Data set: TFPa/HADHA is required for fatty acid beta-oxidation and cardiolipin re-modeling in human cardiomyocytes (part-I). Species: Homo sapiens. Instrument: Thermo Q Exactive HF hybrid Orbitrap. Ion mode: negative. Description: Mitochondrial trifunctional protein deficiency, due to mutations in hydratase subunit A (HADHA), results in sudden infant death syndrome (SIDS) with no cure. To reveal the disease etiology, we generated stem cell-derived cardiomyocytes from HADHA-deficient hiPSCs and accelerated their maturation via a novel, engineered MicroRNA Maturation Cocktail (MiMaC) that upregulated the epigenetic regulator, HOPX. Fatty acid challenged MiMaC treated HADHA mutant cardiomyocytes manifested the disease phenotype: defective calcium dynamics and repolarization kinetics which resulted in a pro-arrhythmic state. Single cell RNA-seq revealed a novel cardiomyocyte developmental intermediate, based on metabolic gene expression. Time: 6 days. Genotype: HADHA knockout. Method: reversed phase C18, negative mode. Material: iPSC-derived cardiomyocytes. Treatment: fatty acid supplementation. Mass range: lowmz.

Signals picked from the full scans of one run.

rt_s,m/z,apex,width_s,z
692,577.4148,2.9e5,5,-
692,405.3040,2.9e5,141,-
692,453.2346,2.1e5,8,-
692,615.5401,1.6e5,3,-
692,142.9952,1.2e5,4,-
693,379.2690,4.8e5,21,1
693,211.2300,1.4e5,2,-
693,145.0507,1.4e5,2,-
693,379.1975,3.7e5,7,-
693,143.0200,2.1e5,10,-
693,143.0702,1.6e5,5,-
693,208.3502,1.5e5,15,-
693,405.2129,1.4e5,6,-
693,157.0108,1.3e5,9,-
694,129.9746,3.8e5,52,-
694,156.9898,2.2e5,11,-
694,215.8995,1.5e5,10,-
694,298.1300,4.4e5,10,1
694,333.1554,3.5e5,7,1
694,465.3257,3.0e5,11,-
694,277.0281,2.9e5,11,-
694,239.0955,2.8e5,13,-
694,341.1278,2.3e5,6,-
694,259.1188,2.1e5,8,-
694,256.0830,2.0e5,9,-
694,185.0813,2.0e5,5,-
694,334.9503,2.0e5,3,-
694,256.9591,1.8e5,8,-
694,209.0665,1.7e5,7,-
694,142.0399,1.7e5,6,-
694,384.9715,1.6e5,7,-
694,320.9347,1.5e5,6,-
694,578.4176,1.5e5,4,-
694,435.2239,1.4e5,3,-
694,361.1872,1.4e5,3,-
694,403.1973,1.4e5,3,-
694,299.1499,1.4e5,4,-
694,166.9828,1.2e5,4,-
694,345.1375,1.2e5,10,-
694,137.0597,1.2e5,4,-
694,431.2288,1.2e5,5,-
694,221.1544,1.2e5,8,-
695,269.0883,9.2e5,7,-
695,316.1040,7.2e5,9,1
695,166.0320,6.9e5,7,1
695,344.9790,5.1e5,8,-
695,155.0703,4.8e5,7,-
695,291.0075,4.5e5,12,-
695,209.0040,4.3e5,117,-
695,113.0595,3.4e5,7,-
695,363.2577,3.1e5,10,-
695,330.9636,3.0e5,8,-
695,102.9556,3.0e5,34,-
695,155.0007,2.8e5,194,-
695,241.1078,2.7e5,6,-
695,317.1605,2.6e5,7,-
695,323.2205,2.4e5,7,-
695,352.2128,2.1e5,2,-
695,363.2024,1.9e5,7,-
695,412.9667,1.9e5,5,-
695,197.0479,1.8e5,9,-
695,258.0801,1.7e5,6,-
695,274.1814,1.7e5,5,-
695,352.9781,1.6e5,7,-
695,345.1556,1.6e5,4,-
695,347.1710,1.6e5,4,-
695,243.1235,1.6e5,7,-
695,252.9473,1.6e5,7,-
695,129.0545,1.5e5,9,-
695,373.1868,1.4e5,2,-
695,275.1501,1.4e5,7,-
695,266.9630,1.3e5,3,-
695,185.0422,1.3e5,3,-
695,215.0917,1.3e5,6,-
695,291.1450,1.3e5,3,-
695,156.0556,1.3e5,2,-
695,172.9933,1.2e5,6,-
695,359.1708,1.2e5,4,-
695,383.1746,2.7e5,16,1
695,305.1606,2.6e5,6,-
695,321.1553,2.5e5,7,-
695,291.0439,1.9e5,11,-
695,437.2394,1.9e5,5,-
695,316.9843,1.9e5,8,-
695,305.0231,1.6e5,7,-
695,398.9874,1.6e5,5,-
695,440.9975,1.5e5,4,-
695,331.1763,1.5e5,6,-
695,303.1449,1.4e5,5,-
695,338.1975,1.3e5,4,-
695,315.1450,1.2e5,4,-
696,212.0150,5.6e5,6,-
696,226.0539,1.4e5,6,-
696,255.0726,3.9e5,7,-
696,114.9350,2.0e5,5,-
696,107.0238,1.6e5,4,-
697,426.9822,1.7e5,6,-
697,199.1698,1.6e5,7,-
697,116.0242,1.6e5,7,-
697,302.9688,1.5e5,8,-
